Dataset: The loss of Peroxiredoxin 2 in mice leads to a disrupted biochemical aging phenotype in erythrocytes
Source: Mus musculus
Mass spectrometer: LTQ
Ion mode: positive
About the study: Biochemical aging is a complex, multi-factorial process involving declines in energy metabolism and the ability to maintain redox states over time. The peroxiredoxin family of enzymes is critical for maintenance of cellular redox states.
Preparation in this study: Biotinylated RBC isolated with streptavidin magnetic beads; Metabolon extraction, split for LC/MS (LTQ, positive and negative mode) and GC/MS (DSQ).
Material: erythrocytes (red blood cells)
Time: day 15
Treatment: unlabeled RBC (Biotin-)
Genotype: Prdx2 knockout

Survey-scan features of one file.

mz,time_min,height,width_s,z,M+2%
847.2,6.20,1.9e4,3,-,-
552.3,6.20,1.8e4,2,-,-
311.1,6.20,1.6e4,3,-,-
657.6,6.20,1.1e4,2,-,-
701.4,6.20,1.1e4,2,-,-
418.4,6.20,8.8e4,2,-,-
412.6,6.20,8.2e4,6,1,-
824.2,6.20,4.2e4,2,-,-
305.8,6.20,3.5e4,4,-,-
226.9,6.20,3.2e4,6,-,-
248.3,6.20,3.1e4,3,-,-
548.6,6.20,2.9e4,2,-,-
756.5,6.20,2.9e4,7,-,-
714.4,6.20,2.8e4,5,-,-
636.0,6.20,2.5e4,2,-,-
517.2,6.20,2.3e4,10,1,-
561.5,6.20,2.2e4,3,-,-
502.1,6.20,1.8e4,4,-,-
338.4,6.21,8.4e4,2,-,-
836.0,6.21,5.4e4,12,-,-
527.3,6.21,5.3e4,6,-,-
382.2,6.21,4.3e4,8,-,-
689.4,6.21,4.2e4,4,-,-
505.3,6.21,4.2e4,2,-,-
838.1,6.21,3.6e4,4,-,-
323.5,6.21,3.5e4,6,-,-
797.7,6.21,3.1e4,8,1,-
726.3,6.21,2.8e4,3,-,-
772.5,6.21,2.7e4,8,-,-
317.2,6.21,2.6e4,6,-,-
459.3,6.21,2.4e4,3,-,-
405.5,6.21,2.2e4,2,-,-
823.2,6.21,2.0e4,4,-,-
321.0,6.21,2.0e4,2,-,-
869.3,6.21,2.0e4,5,-,-
487.4,6.21,1.5e4,2,-,-
906.5,6.21,1.4e4,5,-,-
373.1,6.21,1.4e4,5,-,-
141.1,6.21,1.3e4,5,-,-
833.6,6.22,6.4e4,4,-,-
392.1,6.22,5.2e4,14,-,-
839.0,6.22,4.7e4,3,1,-
862.8,6.22,4.7e4,3,1,-
361.4,6.22,3.0e4,3,-,-
497.4,6.22,2.8e4,5,-,-
404.5,6.22,2.5e4,4,-,-
886.4,6.22,2.4e4,2,-,-
481.9,6.22,2.3e4,4,-,-
281.1,6.22,2.2e4,3,-,-
488.5,6.22,2.1e4,4,-,-
688.5,6.22,1.8e4,4,-,-
538.3,6.22,1.7e4,6,-,-
644.1,6.22,1.7e4,6,-,-
795.2,6.22,1.5e4,4,-,-
263.1,6.22,1.5e4,18,-,-
554.2,6.22,1.4e4,3,-,-
512.4,6.22,1.3e4,5,-,-
750.3,6.22,8.1e4,5,1,-
438.5,6.22,3.0e4,4,-,-
896.5,6.22,3.0e4,3,-,-
414.2,6.22,2.8e4,3,-,-
843.7,6.22,2.3e4,5,-,-
883.4,6.22,2.2e4,3,-,-
363.1,6.22,2.1e4,10,-,-
861.8,6.22,2.0e4,5,-,-
870.2,6.22,1.8e4,5,-,-
250.3,6.22,1.6e4,6,-,-
882.2,6.22,1.5e4,3,-,-
310.6,6.22,1.5e4,3,-,-
439.6,6.23,4.9e4,3,-,-
840.6,6.23,3.0e4,6,-,-
294.8,6.23,2.8e4,2,-,-
236.1,6.23,2.4e4,11,-,-
311.9,6.23,2.2e4,2,-,-
334.8,6.23,2.2e4,6,-,-
760.6,6.23,2.1e4,3,-,-
448.3,6.23,2.0e4,3,-,-
892.4,6.23,1.9e4,6,-,-
366.4,6.23,1.8e4,4,-,-
867.3,6.23,1.8e4,6,-,-
578.4,6.23,1.2e4,4,-,-
856.2,6.24,6.0e4,2,-,-
533.9,6.24,3.2e4,2,-,-
875.8,6.24,3.0e4,4,-,-
240.1,6.24,2.7e4,10,-,-
367.3,6.24,2.4e4,13,-,-
252.1,6.24,1.8e4,8,-,-
416.3,6.24,1.8e4,2,-,-
599.6,6.24,1.6e4,3,-,-
742.2,6.24,6.8e4,6,-,-
413.3,6.24,5.1e4,3,-,-
103.2,6.24,4.9e4,22,-,-
519.4,6.24,4.7e4,4,-,-
445.4,6.24,4.3e4,12,-,-
863.2,6.24,4.2e4,3,1,-
874.5,6.24,3.7e4,2,-,-
504.3,6.24,3.7e4,5,-,-
847.6,6.24,3.1e4,4,-,-
531.2,6.24,2.8e4,4,-,-
741.0,6.24,2.8e4,2,-,-
